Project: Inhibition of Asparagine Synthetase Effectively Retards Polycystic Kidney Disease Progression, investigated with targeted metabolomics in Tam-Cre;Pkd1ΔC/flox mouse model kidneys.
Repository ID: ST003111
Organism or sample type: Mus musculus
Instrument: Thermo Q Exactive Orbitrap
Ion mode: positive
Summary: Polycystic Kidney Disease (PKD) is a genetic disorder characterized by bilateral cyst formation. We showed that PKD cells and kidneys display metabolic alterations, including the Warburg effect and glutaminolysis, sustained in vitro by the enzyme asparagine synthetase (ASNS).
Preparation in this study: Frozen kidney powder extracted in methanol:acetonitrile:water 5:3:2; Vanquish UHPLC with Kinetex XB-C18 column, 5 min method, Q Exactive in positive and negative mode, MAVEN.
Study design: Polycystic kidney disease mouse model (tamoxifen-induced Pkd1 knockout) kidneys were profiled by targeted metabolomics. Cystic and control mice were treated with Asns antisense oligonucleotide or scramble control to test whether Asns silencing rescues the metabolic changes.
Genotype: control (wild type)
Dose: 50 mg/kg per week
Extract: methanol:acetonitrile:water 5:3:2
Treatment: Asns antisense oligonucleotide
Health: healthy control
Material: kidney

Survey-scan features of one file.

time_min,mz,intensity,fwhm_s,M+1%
1.71,184.961,1.1e5,39,-
1.71,159.962,1.0e5,44,-
1.71,117.935,5.5e4,26,-
1.71,110.020,1.5e6,4,-
1.71,210.112,7.6e4,3,-
1.71,304.892,6.1e4,41,-
1.72,207.065,4.9e5,1,-
1.72,176.615,4.6e5,1,-
1.72,220.118,4.1e5,2,10
1.72,247.167,3.6e5,1,10
1.72,384.115,2.0e5,1,-
1.72,497.116,1.8e5,1,44
1.72,168.102,1.1e5,1,-
1.73,303.884,6.0e5,29,-
1.73,178.123,2.0e5,1,-
1.73,173.078,1.2e5,2,-
1.73,688.156,1.0e5,2,-
1.73,318.191,6.8e4,1,-
1.73,128.904,5.9e4,59,-
1.73,345.084,5.5e4,2,-
1.73,99.512,1.6e6,1,-
1.73,344.582,3.5e5,1,-
1.73,371.037,1.6e5,2,44
1.73,359.104,7.1e4,1,-
1.74,243.183,1.5e5,1,-
1.74,184.058,1.1e5,3,-
1.75,372.190,3.3e5,1,-
1.75,357.184,2.0e5,1,24
1.75,256.850,1.5e5,1,49
1.75,292.692,8.7e4,1,-
1.75,230.140,7.0e4,1,-
1.75,247.129,6.3e4,2,-
1.75,221.170,6.3e4,1,-
1.75,828.090,7.2e5,1,-
1.75,709.935,7.1e5,1,-
1.75,710.078,6.1e5,1,-
1.75,827.922,4.1e5,1,148
1.75,710.364,3.7e5,1,-
1.75,828.424,3.6e5,1,-
1.75,621.444,2.6e5,1,-
1.75,827.755,2.5e5,1,59
1.75,621.319,2.4e5,1,-
1.75,621.569,2.2e5,1,-
1.75,710.507,1.7e5,1,-
1.75,166.086,1.5e5,2,-
1.75,90.008,1.5e5,5,-
1.75,318.166,1.4e5,1,-
1.75,203.139,1.2e5,2,-
1.75,621.694,1.1e5,1,-
1.75,263.684,9.0e4,1,-
1.75,192.138,5.5e4,1,-
1.75,232.154,1.4e6,1,10
1.75,709.791,4.9e5,1,-
1.75,217.105,4.3e5,1,-
1.75,710.221,4.2e5,1,-
1.75,681.069,3.0e5,1,-
1.75,681.213,2.9e5,1,-
1.75,794.246,2.7e5,1,121
1.75,195.123,2.7e5,1,-
1.75,681.356,2.4e5,1,-
1.75,709.648,1.9e5,1,-
1.75,681.499,1.7e5,1,-
1.75,680.782,1.6e5,1,-
1.75,794.078,1.3e5,1,187
1.75,596.186,8.8e4,2,-
1.76,307.158,8.8e5,1,30
1.76,292.153,8.3e5,1,-
1.76,460.726,5.2e5,1,62
1.76,442.754,4.5e5,1,54
1.76,229.155,4.5e5,2,11
1.76,690.586,2.9e5,1,58
1.76,460.391,2.6e5,1,-
1.76,73.737,2.4e5,1,-
1.76,299.700,2.0e5,1,-
1.76,690.083,1.8e5,1,-
1.76,73.793,1.3e5,1,-
1.76,706.369,1.2e5,2,-
1.76,112.520,8.6e4,4,-
1.76,126.066,7.1e4,1,-
1.76,484.031,6.4e4,1,-
1.76,256.176,7.9e5,1,-
1.76,284.207,4.2e5,1,-
1.76,442.082,3.3e5,2,46
1.76,662.619,2.1e5,2,64
1.76,292.171,1.2e5,1,-
1.76,277.105,1.2e5,1,-
1.76,478.699,8.7e4,2,-
1.77,149.956,7.0e5,14,-
1.77,275.110,4.6e5,1,-
1.77,314.166,4.4e5,1,-
1.77,294.861,2.8e5,1,-
1.77,295.165,1.6e5,2,-
1.77,159.047,1.3e5,2,-
1.77,255.090,1.2e5,1,-
1.77,277.166,1.2e5,1,-
1.77,290.160,5.4e5,1,-
1.77,178.134,3.3e5,1,-
1.77,253.128,1.9e5,1,-
1.77,237.123,1.7e5,1,-
1.77,300.700,9.4e4,1,-
